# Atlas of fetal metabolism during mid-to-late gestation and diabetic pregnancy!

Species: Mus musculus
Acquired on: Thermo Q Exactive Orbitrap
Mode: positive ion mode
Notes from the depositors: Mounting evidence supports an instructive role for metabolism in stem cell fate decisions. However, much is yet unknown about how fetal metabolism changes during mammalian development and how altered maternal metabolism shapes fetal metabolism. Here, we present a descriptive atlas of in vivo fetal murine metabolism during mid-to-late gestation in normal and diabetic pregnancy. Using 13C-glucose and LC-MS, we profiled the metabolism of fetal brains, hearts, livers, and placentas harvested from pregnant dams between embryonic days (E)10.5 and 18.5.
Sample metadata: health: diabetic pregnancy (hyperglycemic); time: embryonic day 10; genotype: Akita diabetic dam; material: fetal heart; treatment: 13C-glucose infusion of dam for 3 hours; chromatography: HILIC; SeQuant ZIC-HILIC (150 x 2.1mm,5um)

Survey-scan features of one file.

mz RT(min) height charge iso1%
168.0696 7.63 3.0e4 - -
723.1150 7.63 2.9e4 - -
111.0753 7.63 2.8e4 - -
494.1407 7.63 2.4e4 - -
73.9018 7.63 2.1e4 - -
631.1411 7.63 1.8e4 - -
146.0928 7.69 3.2e5 - -
147.0514 7.69 2.9e5 - -
147.0882 7.69 2.5e5 - -
147.0646 7.69 2.2e5 - -
147.0863 7.69 1.4e5 - -
125.9844 7.69 1.4e5 - -
789.1324 7.69 1.2e5 1 26
130.0108 7.69 1.1e5 - -
123.0558 7.69 9.9e4 - -
208.1184 7.69 9.9e4 - -
73.7904 7.69 8.2e4 - -
212.0117 7.69 7.9e4 - -
130.0555 7.69 7.8e4 - -
156.0248 7.69 7.5e4 - -
542.0695 7.69 6.9e4 - -
219.0405 7.69 6.1e4 - -
110.0580 7.69 4.7e4 - -
201.1239 7.69 3.7e4 - -
130.0606 7.69 3.6e4 - -
598.1007 7.69 3.3e4 - -
506.1268 7.69 3.3e4 - -
190.0504 7.69 3.1e4 - -
156.0499 7.69 2.8e4 - -
758.1338 7.69 2.7e4 - -
173.0925 7.69 2.7e4 - -
171.1002 7.69 2.6e4 - -
311.1240 7.69 2.2e4 - -
74.0240 7.69 1.8e4 - -
144.9826 7.74 3.0e5 - -
190.1190 7.74 2.1e5 - -
146.9808 7.74 1.4e5 - -
258.0759 7.74 1.2e5 - -
130.0897 7.74 9.1e4 - -
167.0344 7.74 7.6e4 - -
508.1054 7.74 6.8e4 - -
116.0348 7.74 5.9e4 - -
156.0693 7.74 5.5e4 - -
914.1464 7.74 5.5e4 - -
146.1657 7.74 5.4e4 - -
119.1185 7.74 4.9e4 - -
757.0825 7.74 4.7e4 - -
87.0561 7.74 4.4e4 - -
147.1125 7.74 4.3e4 - -
382.0389 7.74 4.2e4 - -
272.1722 7.74 3.9e4 - -
302.1465 7.74 3.7e4 - -
507.0538 7.74 3.6e4 - -
244.1661 7.74 2.8e4 - -
544.1038 7.74 2.6e4 - -
112.0511 7.74 2.1e4 - -
244.1914 7.74 2.0e4 - -
147.1015 7.80 2.6e5 - -
360.1507 7.80 2.4e5 - -
147.0274 7.80 2.3e5 - -
473.1206 7.80 2.0e5 1 16
169.0587 7.80 1.8e5 - -
156.1284 7.80 8.6e4 - -
268.1031 7.80 8.0e4 - -
231.1344 7.80 7.2e4 - -
116.1075 7.80 6.3e4 - -
323.1455 7.80 6.0e4 - -
134.0580 7.80 3.0e4 - -
344.0666 7.80 2.6e4 - -
385.2089 7.80 2.0e4 - -
361.1835 7.85 1.1e5 - -
220.0821 7.85 9.4e4 - -
147.0981 7.85 8.3e4 - -
550.1620 7.85 5.0e4 - -
185.0328 7.85 4.7e4 - -
344.1492 7.85 4.3e4 - -
352.1022 7.85 3.9e4 - -
169.9862 7.85 3.5e4 - -
420.1290 7.85 3.3e4 - -
434.1447 7.85 3.1e4 - -
163.9782 7.85 2.9e4 - -
156.0635 7.85 2.6e4 - -
282.0998 7.85 2.4e4 - -
155.0430 7.90 2.1e5 - -
219.0980 7.90 1.7e5 - -
270.0646 7.90 1.0e5 - -
231.0651 7.90 9.5e4 - -
365.1061 7.90 8.5e4 - -
295.1141 7.90 7.8e4 - -
201.0546 7.90 7.2e4 - -
413.0902 7.90 6.3e4 - -
151.0693 7.90 5.7e4 - -
266.1238 7.90 5.0e4 - -
87.0449 7.90 4.8e4 - -
204.1347 7.90 3.7e4 - -
171.0172 7.90 2.5e4 - -
190.0714 7.96 2.8e5 - -
294.0954 7.96 2.4e5 - -
315.1589 7.96 1.8e5 - -
265.0242 7.96 1.6e5 - -
